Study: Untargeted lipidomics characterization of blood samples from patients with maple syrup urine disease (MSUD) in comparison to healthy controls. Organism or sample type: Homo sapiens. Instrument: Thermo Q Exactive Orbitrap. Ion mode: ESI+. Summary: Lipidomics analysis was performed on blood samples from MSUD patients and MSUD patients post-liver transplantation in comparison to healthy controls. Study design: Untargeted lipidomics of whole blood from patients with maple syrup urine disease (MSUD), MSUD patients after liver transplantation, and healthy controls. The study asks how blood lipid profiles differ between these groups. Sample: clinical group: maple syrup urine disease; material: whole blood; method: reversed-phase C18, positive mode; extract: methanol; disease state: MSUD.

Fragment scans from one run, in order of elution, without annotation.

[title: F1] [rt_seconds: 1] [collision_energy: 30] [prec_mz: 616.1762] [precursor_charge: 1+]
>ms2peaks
616.1725,100%
557.1658,89%
384.6906,40%
225.7581,37%
66.9109,32%

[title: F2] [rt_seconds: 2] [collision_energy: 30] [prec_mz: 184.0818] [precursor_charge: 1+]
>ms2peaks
177.0303,27%
160.0447,35%
137.0296,36%
122.0590,25%
119.0192,100%
86.0971,36%

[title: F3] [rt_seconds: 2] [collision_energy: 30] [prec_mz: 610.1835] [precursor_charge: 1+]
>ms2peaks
511.5717,46%
355.0692,100%
346.3842,40%
346.3453,44%
141.0313,37%
75.9986,34%
73.0476,48%

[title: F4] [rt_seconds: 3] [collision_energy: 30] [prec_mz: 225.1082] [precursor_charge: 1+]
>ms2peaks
179.0765,40%
161.0656,33%
160.0451,45%
142.0350,100%
137.0294,18%
124.0244,10%
119.0192,63%
101.0087,10%
62.0669,5%

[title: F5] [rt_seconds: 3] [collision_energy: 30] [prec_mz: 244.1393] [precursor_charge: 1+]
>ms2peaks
225.1774,9%
179.0758,54%
161.0655,68%
160.0450,14%
143.0557,11%
142.0347,53%
137.0291,38%
124.0244,10%
119.0190,100%
118.0878,10%
101.0087,34%
83.9695,9%
64.9670,7%

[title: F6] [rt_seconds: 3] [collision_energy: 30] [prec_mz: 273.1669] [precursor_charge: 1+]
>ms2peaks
273.1663,100%
225.2586,10%
98.3316,10%
59.2724,8%
53.7355,9%
53.4672,7%

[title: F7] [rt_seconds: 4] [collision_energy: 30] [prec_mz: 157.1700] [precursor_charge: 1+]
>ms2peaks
157.1700,100%
149.8744,9%
129.8049,9%
102.4126,10%
101.5390,11%
96.4275,10%
95.0133,9%
85.6838,10%
74.4048,8%
68.7833,8%
68.1993,8%
54.6121,7%

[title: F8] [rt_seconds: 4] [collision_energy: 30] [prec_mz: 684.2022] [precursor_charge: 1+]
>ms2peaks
401.5424,68%
359.0266,100%
298.5647,77%
197.4063,70%
135.7451,62%
119.0976,72%
115.7341,63%
102.3628,76%
87.8262,58%
58.6723,56%
55.6248,60%

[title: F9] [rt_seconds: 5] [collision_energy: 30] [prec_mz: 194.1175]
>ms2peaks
194.1173,100%
148.9789,7%
135.0440,19%
58.0660,11%

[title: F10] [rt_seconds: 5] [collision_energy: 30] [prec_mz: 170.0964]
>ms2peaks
170.0962,100%
86.0972,16%

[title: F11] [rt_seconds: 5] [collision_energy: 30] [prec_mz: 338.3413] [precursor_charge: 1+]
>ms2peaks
227.2198,47%
160.2234,49%
142.5869,43%
142.2396,40%
94.0759,45%
91.5532,100%
68.1889,41%

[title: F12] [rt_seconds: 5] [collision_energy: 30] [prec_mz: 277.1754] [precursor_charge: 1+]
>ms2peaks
277.1747,100%
157.0491,59%
141.0882,44%
124.9439,49%
121.0822,62%

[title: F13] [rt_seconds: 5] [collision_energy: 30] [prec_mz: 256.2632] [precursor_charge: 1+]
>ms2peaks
256.2638,100%
208.0945,35%

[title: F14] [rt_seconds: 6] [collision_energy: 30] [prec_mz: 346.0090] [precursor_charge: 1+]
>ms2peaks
268.9725,92%
191.8426,98%
157.9895,100%
151.1405,91%
112.1002,99%
80.9849,81%
51.9377,72%

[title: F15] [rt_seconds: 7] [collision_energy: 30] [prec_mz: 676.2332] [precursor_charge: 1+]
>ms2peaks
664.1229,21%
616.1762,100%
552.7916,22%
290.7789,20%

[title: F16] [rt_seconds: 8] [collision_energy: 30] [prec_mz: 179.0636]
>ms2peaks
179.0636,100%
175.9689,10%
166.5514,12%
162.7191,11%
107.6265,10%
91.5558,53%
91.5497,18%
75.4750,11%
72.8644,9%
72.4942,9%
70.0227,9%
62.7956,10%
62.5993,10%
58.2742,9%

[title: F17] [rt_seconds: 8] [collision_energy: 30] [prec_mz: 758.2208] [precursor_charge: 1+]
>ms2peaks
598.8396,49%
486.5546,50%
225.4755,43%
190.3423,52%
137.2396,40%
91.5530,100%
90.1570,38%
89.2871,41%
87.3262,39%
58.9340,37%

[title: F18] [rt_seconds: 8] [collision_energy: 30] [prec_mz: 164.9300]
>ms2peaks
164.9301,40%
160.0448,32%
142.0346,100%
134.9911,18%
123.0810,18%
119.0191,28%
62.9824,16%
58.9679,18%

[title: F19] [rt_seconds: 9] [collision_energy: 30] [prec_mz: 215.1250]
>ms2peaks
215.1256,100%
141.1001,29%
119.1083,23%
84.9340,20%
61.0395,24%

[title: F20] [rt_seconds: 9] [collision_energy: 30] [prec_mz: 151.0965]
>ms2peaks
123.0926,62%
95.0861,87%
89.0600,100%

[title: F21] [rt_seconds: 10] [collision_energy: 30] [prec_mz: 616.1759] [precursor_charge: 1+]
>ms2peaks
616.1746,100%
115.5680,40%
91.6618,33%
91.5550,45%
81.1995,37%
74.5639,32%
73.2139,33%
70.3646,31%
66.4136,29%

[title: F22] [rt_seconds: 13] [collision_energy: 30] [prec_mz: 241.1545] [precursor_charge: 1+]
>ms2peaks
241.1542,100%
196.0968,1%
128.1070,1%
84.0814,1%
58.0659,1%

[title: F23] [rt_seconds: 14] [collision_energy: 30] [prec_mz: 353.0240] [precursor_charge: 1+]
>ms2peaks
353.0231,100%
335.0129,1%
327.0479,1%
325.0279,9%
322.3867,1%
309.0356,6%
307.0167,2%
299.0475,2%
293.0032,2%
281.0383,19%
265.0469,3%
263.0298,2%
196.8778,1%
183.9890,1%
165.9789,1%
114.8933,3%
112.8957,2%
96.9579,1%

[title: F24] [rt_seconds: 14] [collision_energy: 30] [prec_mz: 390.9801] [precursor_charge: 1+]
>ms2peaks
390.9792,100%
331.0437,16%
305.0662,9%
287.0551,14%
261.0748,3%
243.0652,8%
234.8309,3%
225.0548,7%
218.8606,4%
214.8497,3%
212.8515,9%
196.8776,13%
167.0336,4%
149.0233,23%
136.9402,6%
114.8933,9%
112.8960,53%
57.0707,4%

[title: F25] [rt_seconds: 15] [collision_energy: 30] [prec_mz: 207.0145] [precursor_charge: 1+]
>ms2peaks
207.0140,100%
166.0860,17%
120.1594,4%
120.0810,57%
75.9633,3%

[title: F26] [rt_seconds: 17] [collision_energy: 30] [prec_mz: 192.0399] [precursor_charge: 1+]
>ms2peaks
192.0404,100%
174.1488,49%
156.8126,28%
149.9926,45%
131.9852,22%
86.0970,28%
75.9589,20%
73.8952,25%
50.9329,19%

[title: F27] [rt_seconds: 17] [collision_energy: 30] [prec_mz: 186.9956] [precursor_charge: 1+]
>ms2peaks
112.8964,7%
104.9927,100%
88.0224,3%

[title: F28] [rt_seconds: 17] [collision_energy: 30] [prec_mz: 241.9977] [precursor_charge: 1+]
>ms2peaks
241.9980,100%
145.1731,26%
126.0912,30%
120.9674,27%
90.9092,22%
54.0511,20%
52.9155,21%

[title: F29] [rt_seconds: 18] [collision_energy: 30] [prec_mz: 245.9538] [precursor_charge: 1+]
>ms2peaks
245.9537,26%
188.0730,18%
168.4150,20%
121.4749,22%
91.5562,100%
91.5499,60%
85.6003,21%
80.0795,18%
68.7099,17%
66.8049,19%
62.8203,19%
62.6819,16%
53.8265,18%

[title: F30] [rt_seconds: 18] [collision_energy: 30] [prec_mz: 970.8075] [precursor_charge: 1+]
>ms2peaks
838.0323,7%
769.6476,7%
332.8928,18%
316.9197,64%
316.8360,7%
300.9468,13%
234.9176,59%
218.9435,45%
213.8881,7%
176.8754,24%
160.9018,9%
136.9402,100%
71.0645,5%

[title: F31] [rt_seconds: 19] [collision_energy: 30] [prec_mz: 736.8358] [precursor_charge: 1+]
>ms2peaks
294.8713,41%
178.8729,29%
176.8752,71%
162.1545,23%
136.9401,100%
114.8934,95%
112.8959,77%
94.9300,32%
73.9654,19%
59.0574,17%

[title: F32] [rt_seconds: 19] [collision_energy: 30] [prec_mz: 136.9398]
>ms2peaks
136.9402,100%
131.7686,50%
92.4939,39%
85.2057,37%
84.5493,39%
54.6133,33%

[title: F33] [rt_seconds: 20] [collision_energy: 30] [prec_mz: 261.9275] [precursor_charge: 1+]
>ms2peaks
261.9273,100%
213.1760,61%
180.0027,50%
96.9222,48%
81.9016,48%

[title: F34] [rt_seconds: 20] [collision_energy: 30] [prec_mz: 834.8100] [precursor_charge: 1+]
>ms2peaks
342.7166,46%
292.8734,69%
251.1946,44%
222.2801,37%
178.9300,34%
176.8754,41%
149.0993,39%
136.9401,99%
114.8933,100%
112.8961,51%
101.9353,38%

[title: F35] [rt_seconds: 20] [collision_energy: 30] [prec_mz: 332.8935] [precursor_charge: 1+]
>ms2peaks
136.9401,100%

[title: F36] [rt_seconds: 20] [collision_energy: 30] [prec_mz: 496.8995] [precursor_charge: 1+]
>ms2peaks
234.9172,7%
218.9432,16%
136.9401,100%

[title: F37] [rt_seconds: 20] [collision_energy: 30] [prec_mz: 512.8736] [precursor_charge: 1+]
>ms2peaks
234.9173,14%
218.9433,13%
136.9402,100%

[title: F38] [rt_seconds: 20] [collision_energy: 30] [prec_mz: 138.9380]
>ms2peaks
138.9382,63%
97.0588,42%
94.9299,100%

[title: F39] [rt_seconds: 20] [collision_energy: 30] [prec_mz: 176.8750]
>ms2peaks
176.8752,100%
94.9301,6%
78.9565,1%
60.9746,1%

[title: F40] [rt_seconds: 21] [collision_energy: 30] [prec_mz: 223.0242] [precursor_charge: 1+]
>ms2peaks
223.0242,100%
140.9362,44%
107.0418,27%
74.0884,24%
51.0396,22%

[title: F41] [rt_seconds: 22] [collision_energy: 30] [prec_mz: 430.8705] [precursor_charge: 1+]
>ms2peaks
250.8076,7%
234.9170,11%
234.8333,6%
176.8756,2%
136.9402,100%
94.9302,2%

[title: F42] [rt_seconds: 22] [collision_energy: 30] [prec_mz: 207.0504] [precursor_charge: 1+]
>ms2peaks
207.0503,100%
120.0813,46%
106.8941,19%
61.9576,21%

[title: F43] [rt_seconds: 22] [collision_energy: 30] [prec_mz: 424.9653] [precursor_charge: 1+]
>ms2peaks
174.8956,37%
168.2469,32%
129.7643,33%
91.5542,100%
88.0022,30%
78.3563,30%
72.7562,32%
67.3123,28%
66.1539,30%

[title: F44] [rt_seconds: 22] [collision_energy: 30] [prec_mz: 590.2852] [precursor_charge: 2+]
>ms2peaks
814.7076,62%
531.2134,100%
407.7637,60%
398.2013,62%
330.9437,56%
163.4969,66%
138.9869,46%
104.1069,55%
93.5577,46%
93.4661,49%
91.5552,57%
90.9425,47%
83.7760,56%

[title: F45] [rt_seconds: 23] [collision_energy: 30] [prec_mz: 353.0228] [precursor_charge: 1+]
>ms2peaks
353.0242,100%
262.8504,20%
243.1976,22%
226.2073,19%
138.0594,21%

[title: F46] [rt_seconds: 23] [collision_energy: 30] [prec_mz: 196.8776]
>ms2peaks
196.8779,100%
181.3631,3%
129.2165,3%
103.3984,3%
91.5564,7%
91.5506,7%
67.9045,3%

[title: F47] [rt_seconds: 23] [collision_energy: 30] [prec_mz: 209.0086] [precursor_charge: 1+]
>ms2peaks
209.0083,55%
167.0552,74%
161.9018,23%
149.0232,100%
145.8471,23%
137.8405,27%
120.0593,25%

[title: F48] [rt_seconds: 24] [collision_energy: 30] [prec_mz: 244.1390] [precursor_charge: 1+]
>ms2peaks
238.8594,12%
195.0036,9%
184.0822,10%
182.0797,10%
179.0766,40%
161.0659,86%
160.0457,23%
142.0349,60%
137.0294,36%
133.1584,10%
119.0193,100%
101.0091,23%

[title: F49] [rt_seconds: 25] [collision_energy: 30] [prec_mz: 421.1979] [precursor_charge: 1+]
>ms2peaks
205.1787,86%
183.8450,100%
91.9835,85%
59.0212,68%

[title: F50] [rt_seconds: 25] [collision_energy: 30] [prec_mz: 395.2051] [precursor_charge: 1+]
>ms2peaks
395.2078,97%
236.0207,67%
231.2529,62%
219.7744,65%
214.8507,100%
183.9276,53%
179.2218,65%
155.0041,58%
97.0801,62%

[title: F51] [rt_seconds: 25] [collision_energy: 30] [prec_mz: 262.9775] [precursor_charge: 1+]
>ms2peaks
179.0767,44%
161.0660,100%
153.8195,29%
119.0193,66%

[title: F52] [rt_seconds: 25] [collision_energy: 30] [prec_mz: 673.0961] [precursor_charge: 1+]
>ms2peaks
494.5385,88%
373.3038,100%
328.9646,81%
96.0976,68%
55.0677,71%

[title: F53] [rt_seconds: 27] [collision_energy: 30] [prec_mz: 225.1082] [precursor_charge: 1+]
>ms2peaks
202.0925,4%
179.0761,27%
161.0658,42%
160.0457,36%
142.0350,100%
137.0295,21%
124.0244,6%
119.0192,67%
101.0090,12%

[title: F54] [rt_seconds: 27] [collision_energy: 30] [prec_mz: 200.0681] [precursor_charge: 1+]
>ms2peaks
196.8790,44%
146.7129,37%
140.9949,54%
110.5029,32%
91.5550,100%
91.5496,34%
89.8254,40%
81.6064,31%
72.3043,30%

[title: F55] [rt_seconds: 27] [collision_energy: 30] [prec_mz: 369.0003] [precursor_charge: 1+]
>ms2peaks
265.7159,100%
223.0558,80%
211.0132,89%
184.7773,84%
139.1631,91%
79.9995,71%

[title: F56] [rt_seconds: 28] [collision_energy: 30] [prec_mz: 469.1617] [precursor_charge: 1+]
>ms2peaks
164.8303,93%
152.1649,97%
105.0197,100%
82.9974,92%
54.0654,75%

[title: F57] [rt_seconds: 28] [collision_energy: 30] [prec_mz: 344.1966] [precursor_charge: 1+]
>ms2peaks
277.3794,17%
220.6764,14%
164.2433,16%
139.5454,15%
134.5340,14%
126.6766,15%
107.2432,18%
100.7066,13%
96.2317,14%
91.5514,48%
73.5729,14%
66.1052,13%
59.0614,100%

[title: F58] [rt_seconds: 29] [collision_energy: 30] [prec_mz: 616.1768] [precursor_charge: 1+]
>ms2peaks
482.0672,62%
280.4638,73%
212.6293,60%
139.8223,55%
91.5526,100%
83.8356,48%
72.7914,41%

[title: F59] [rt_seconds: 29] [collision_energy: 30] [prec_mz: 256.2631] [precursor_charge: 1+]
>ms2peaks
256.2617,100%
100.0579,71%
51.0791,56%

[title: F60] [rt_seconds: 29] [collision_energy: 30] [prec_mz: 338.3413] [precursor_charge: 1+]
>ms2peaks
155.4067,100%
120.5584,85%
93.3300,74%
91.9856,78%
91.5528,87%
81.4405,80%
77.9899,71%
